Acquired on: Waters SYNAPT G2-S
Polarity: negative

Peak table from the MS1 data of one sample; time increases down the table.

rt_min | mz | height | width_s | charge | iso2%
5.94 | 196.025 | 2.7e2 | 40 | - | -
5.96 | 144.046 | 1.6e3 | 6 | 1 | -
5.96 | 453.927 | 3.9e2 | 23 | - | -
5.96 | 254.916 | 3.0e2 | 9 | - | -
5.96 | 430.837 | 2.7e2 | 13 | - | -
5.96 | 587.853 | 2.5e2 | 12 | - | -
5.96 | 150.938 | 2.5e2 | 20 | - | -
5.96 | 134.960 | 2.4e2 | 31 | - | -
5.98 | 456.899 | 6.6e2 | 33 | - | -
5.98 | 181.086 | 3.6e2 | 16 | - | -
5.98 | 228.893 | 3.5e2 | 20 | - | -
5.98 | 93.035 | 3.3e2 | 49 | - | -
5.98 | 322.908 | 3.0e2 | 16 | - | -
5.98 | 153.092 | 2.7e2 | 11 | - | -
5.98 | 267.124 | 2.6e2 | 16 | - | -
5.99 | 160.893 | 3.0e2 | 29 | - | -
6.01 | 148.957 | 3.3e2 | 8 | - | -
6.01 | 386.939 | 2.8e2 | 15 | - | -
6.01 | 618.832 | 2.7e2 | 10 | - | -
6.01 | 502.890 | 2.6e2 | 12 | - | -
6.03 | 550.842 | 3.8e2 | 17 | - | -
6.03 | 648.827 | 3.5e2 | 31 | - | -
6.03 | 254.919 | 2.7e2 | 12 | - | -
6.03 | 322.915 | 2.5e2 | 18 | - | -
6.04 | 240.929 | 2.9e2 | 10 | - | -
6.04 | 598.851 | 2.9e2 | 26 | - | -
6.07 | 229.107 | 5.0e2 | 5 | - | -
6.07 | 251.091 | 4.6e2 | 10 | - | -
6.07 | 420.908 | 3.1e2 | 19 | - | -
6.07 | 589.900 | 2.9e2 | 64 | - | -
6.07 | 321.856 | 2.5e2 | 44 | - | -
6.07 | 864.825 | 2.5e2 | 16 | - | -
6.09 | 261.134 | 1.5e3 | 4 | - | -
6.09 | 199.098 | 5.4e2 | 9 | - | -
6.09 | 267.085 | 5.3e2 | 5 | - | -
6.09 | 283.117 | 3.9e2 | 10 | - | -
6.09 | 300.914 | 3.4e2 | 10 | - | -
6.09 | 570.886 | 3.0e2 | 9 | - | -
6.09 | 323.220 | 2.6e2 | 53 | - | -
6.11 | 209.080 | 5.5e2 | 7 | - | -
